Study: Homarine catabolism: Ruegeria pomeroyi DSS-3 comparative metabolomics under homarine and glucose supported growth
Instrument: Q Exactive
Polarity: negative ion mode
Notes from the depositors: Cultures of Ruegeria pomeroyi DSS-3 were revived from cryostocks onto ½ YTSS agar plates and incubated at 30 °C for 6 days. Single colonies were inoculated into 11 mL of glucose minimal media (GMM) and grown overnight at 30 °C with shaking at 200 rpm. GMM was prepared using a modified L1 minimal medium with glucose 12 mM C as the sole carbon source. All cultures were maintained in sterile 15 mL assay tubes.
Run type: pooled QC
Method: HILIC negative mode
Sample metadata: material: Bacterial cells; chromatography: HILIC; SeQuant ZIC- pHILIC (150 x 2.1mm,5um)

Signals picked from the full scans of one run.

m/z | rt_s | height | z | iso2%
96.9762 | 106 | 2.0e5 | - | -
217.0417 | 106 | 6.8e4 | - | -
96.9762 | 108 | 1.9e5 | - | -
116.0785 | 108 | 2.1e5 | - | -
112.9844 | 108 | 1.3e5 | - | -
61.0167 | 108 | 9.4e4 | - | -
255.0872 | 108 | 6.3e4 | - | -
129.0546 | 109 | 6.0e4 | - | -
82.0400 | 109 | 2.2e5 | - | -
61.0173 | 109 | 1.0e5 | - | -
98.0235 | 109 | 8.9e4 | - | -
199.0065 | 110 | 9.9e4 | - | -
87.0439 | 110 | 1.2e5 | - | -
183.1019 | 110 | 8.4e4 | - | -
61.0007 | 110 | 8.0e4 | - | -
61.0166 | 110 | 1.0e5 | - | -
163.0616 | 110 | 1.0e5 | - | -
120.0555 | 111 | 2.1e5 | 1 | -
90.0085 | 111 | 8.0e4 | - | -
93.0081 | 111 | 6.8e4 | - | -
172.0619 | 111 | 5.6e4 | - | -
180.0329 | 112 | 1.0e5 | - | -
159.0837 | 112 | 2.2e5 | 1 | -
163.0392 | 112 | 7.8e4 | - | -
224.9845 | 113 | 1.8e5 | - | -
95.9789 | 113 | 2.9e5 | - | -
61.0167 | 113 | 1.2e5 | - | -
157.0861 | 114 | 8.5e4 | - | -
108.0190 | 114 | 5.9e4 | - | -
187.0604 | 114 | 8.4e4 | - | -
107.0238 | 114 | 8.0e4 | - | -
66.0085 | 114 | 7.7e4 | - | -
92.0493 | 114 | 5.9e4 | - | -
120.0555 | 115 | 1.7e5 | - | -
138.0186 | 115 | 1.5e5 | 1 | -
136.0505 | 115 | 1.1e5 | - | -
171.0666 | 115 | 8.8e4 | - | -
150.0662 | 115 | 8.1e4 | - | -
122.0347 | 115 | 7.8e4 | - | -
171.0112 | 116 | 1.3e5 | - | -
61.0169 | 116 | 8.4e4 | - | -
122.0348 | 116 | 6.2e4 | - | -
66.0085 | 116 | 6.1e4 | - | -
138.0186 | 117 | 1.7e5 | - | -
169.0658 | 117 | 1.4e5 | - | -
131.0702 | 118 | 1.2e5 | - | -
80.9639 | 118 | 1.6e5 | - | -
61.0172 | 119 | 8.0e4 | - | -
95.9789 | 120 | 3.1e5 | - | -
96.9762 | 120 | 2.1e5 | - | -
135.0440 | 120 | 1.3e5 | - | -
92.0241 | 121 | 2.2e5 | - | -
136.0505 | 121 | 1.2e5 | - | -
95.0238 | 121 | 8.0e4 | - | -
66.0085 | 121 | 7.9e4 | - | -
138.0661 | 121 | 7.7e4 | - | -
122.0347 | 121 | 7.5e4 | - | -
147.0666 | 121 | 7.5e4 | - | -
148.0696 | 121 | 1.2e5 | - | -
61.0164 | 121 | 9.2e4 | - | -
122.0348 | 123 | 8.0e4 | - | -
146.0237 | 123 | 8.0e4 | - | -
169.0078 | 126 | 2.4e5 | - | -
115.0388 | 126 | 8.3e4 | - | -
61.0166 | 126 | 1.6e5 | - | -
96.9762 | 126 | 2.2e5 | - | -
281.2484 | 127 | 2.5e5 | - | -
151.0390 | 127 | 5.7e4 | - | -
162.9019 | 128 | 7.8e4 | - | -
65.9973 | 128 | 1.1e5 | - | -
114.0184 | 128 | 5.9e4 | - | -
91.0289 | 129 | 3.3e5 | 1 | -
82.0398 | 129 | 3.0e5 | - | -
145.0509 | 129 | 1.8e5 | - | -
133.0508 | 129 | 1.3e5 | - | -
148.0506 | 129 | 1.1e5 | - | -
147.0666 | 129 | 1.0e5 | - | -
163.0616 | 129 | 9.9e4 | - | -
150.0662 | 129 | 9.9e4 | - | -
122.0348 | 129 | 9.1e4 | - | -
108.0554 | 129 | 7.3e4 | - | -
138.0662 | 129 | 7.0e4 | - | -
96.9762 | 129 | 2.2e5 | - | -
61.0167 | 129 | 2.0e5 | - | -
107.0238 | 129 | 8.5e4 | - | -
171.0664 | 129 | 8.2e4 | - | -
214.0813 | 130 | 8.0e4 | - | -
96.9836 | 130 | 7.1e4 | - | -
61.0172 | 130 | 1.7e5 | - | -
103.0388 | 131 | 2.5e5 | - | -
237.1241 | 131 | 2.5e5 | - | -
61.0166 | 131 | 2.0e5 | - | -
91.0289 | 131 | 3.3e5 | - | -
132.0556 | 131 | 3.3e5 | - | -
82.0398 | 131 | 2.6e5 | - | -
100.9448 | 131 | 1.8e5 | - | -
107.0431 | 131 | 1.6e5 | - | -
121.0507 | 131 | 1.4e5 | - | -
131.0352 | 131 | 1.2e5 | - | -
136.0505 | 131 | 1.1e5 | - | -
157.0505 | 131 | 9.2e4 | - | -
150.0663 | 131 | 7.4e4 | - | -
111.0551 | 131 | 7.4e4 | - | -
146.0713 | 131 | 5.8e4 | - | -
86.0235 | 131 | 1.8e5 | - | -
137.0755 | 132 | 1.0e5 | - | -
151.0915 | 132 | 9.6e4 | - | -
203.0555 | 132 | 1.1e5 | - | -
109.0094 | 132 | 1.2e5 | - | -
92.0204 | 133 | 7.3e4 | - | -
128.0341 | 133 | 7.3e4 | - | -
286.0709 | 133 | 5.9e4 | - | -
265.1291 | 134 | 1.9e5 | 1 | -
245.0664 | 134 | 1.6e5 | 1 | -
74.9895 | 134 | 1.3e5 | - | -
171.0233 | 134 | 1.0e5 | - | -
159.1017 | 134 | 9.5e4 | - | -
211.0276 | 134 | 9.3e4 | - | -
143.0703 | 134 | 7.1e4 | - | -
313.1755 | 134 | 6.5e4 | - | -
93.0176 | 134 | 5.7e4 | - | -
107.0353 | 134 | 2.8e5 | - | -
137.0757 | 134 | 2.3e5 | 1 | -
136.0695 | 134 | 1.9e5 | - | -
312.1703 | 134 | 1.6e5 | - | -
143.0339 | 134 | 1.5e5 | - | -
173.0447 | 134 | 9.9e4 | - | -
66.0085 | 134 | 7.9e4 | - | -
313.0717 | 134 | 6.1e4 | - | -
189.0173 | 134 | 6.1e4 | - | -
166.0802 | 134 | 5.9e4 | - | -
259.0821 | 134 | 5.5e4 | - | -
215.0994 | 134 | 2.4e5 | 2 | -
129.0545 | 134 | 1.6e5 | - | -
117.0545 | 134 | 1.5e5 | - | -
61.0006 | 134 | 1.3e5 | - | -
201.0763 | 134 | 5.8e4 | - | -
188.0920 | 134 | 3.6e5 | 1 | -
140.0093 | 134 | 1.7e5 | - | -
61.0165 | 134 | 1.2e5 | - | -
99.0075 | 134 | 7.7e4 | - | -
152.9852 | 134 | 6.8e4 | - | -
96.9588 | 135 | 2.8e5 | - | -
215.0555 | 135 | 8.9e4 | - | -
131.0352 | 135 | 6.5e4 | - | -
221.0804 | 135 | 5.8e4 | - | -
85.0282 | 136 | 2.3e5 | 1 | -
237.8708 | 136 | 6.9e4 | - | -
61.0166 | 137 | 1.3e5 | - | -
234.8716 | 137 | 6.0e4 | - | -
61.0173 | 137 | 1.4e5 | - | -
240.8703 | 137 | 9.1e4 | - | -
238.8697 | 137 | 7.3e4 | - | -
131.0352 | 138 | 8.7e4 | - | -
157.0509 | 138 | 7.9e4 | - | -
133.0509 | 138 | 7.1e4 | - | -
159.0666 | 138 | 6.2e4 | - | -
109.0395 | 138 | 3.2e5 | - | -
120.0555 | 138 | 1.3e5 | - | -
95.9789 | 139 | 3.4e5 | - | -
117.9274 | 139 | 2.4e5 | - | -
96.9761 | 140 | 2.7e5 | - | -
61.0166 | 140 | 1.2e5 | - | -
117.9274 | 141 | 2.8e5 | - | -
98.0235 | 141 | 1.0e5 | - | -
169.0974 | 144 | 5.9e4 | - | -
96.9588 | 145 | 2.3e5 | - | -
78.9656 | 145 | 6.0e4 | - | -
61.0165 | 146 | 1.1e5 | - | -
214.0809 | 146 | 7.1e4 | - | -
117.9274 | 146 | 3.0e5 | - | -
96.9761 | 146 | 2.8e5 | - | -
136.0505 | 146 | 1.2e5 | - | -
118.9257 | 146 | 9.6e4 | - | -
66.0085 | 146 | 7.9e4 | - | -
122.0348 | 146 | 7.8e4 | - | -
91.0208 | 146 | 7.6e4 | - | -
61.0174 | 146 | 5.7e4 | - | -
80.9639 | 146 | 1.8e5 | - | -
121.0507 | 146 | 1.2e5 | - | -
133.0509 | 146 | 8.7e4 | - | -
96.9588 | 148 | 1.9e5 | - | -
96.9761 | 149 | 2.6e5 | - | -
61.0166 | 150 | 1.0e5 | - | -
96.9761 | 151 | 2.7e5 | - | -
92.0493 | 151 | 5.5e4 | - | -
61.0173 | 152 | 1.3e5 | - | -
214.0813 | 152 | 6.6e4 | - | -
61.0165 | 152 | 1.5e5 | - | -
99.0187 | 152 | 6.0e4 | - | -
93.0081 | 152 | 5.5e4 | - | -
117.9274 | 153 | 3.2e5 | - | -
96.9761 | 154 | 2.9e5 | - | -
96.9761 | 155 | 2.9e5 | - | -
61.0166 | 156 | 1.1e5 | - | -
109.0395 | 159 | 3.5e5 | - | -
117.9274 | 159 | 3.2e5 | - | -
134.8935 | 160 | 7.8e4 | - | -
96.9761 | 162 | 3.1e5 | - | -
61.0166 | 162 | 1.6e5 | - | -
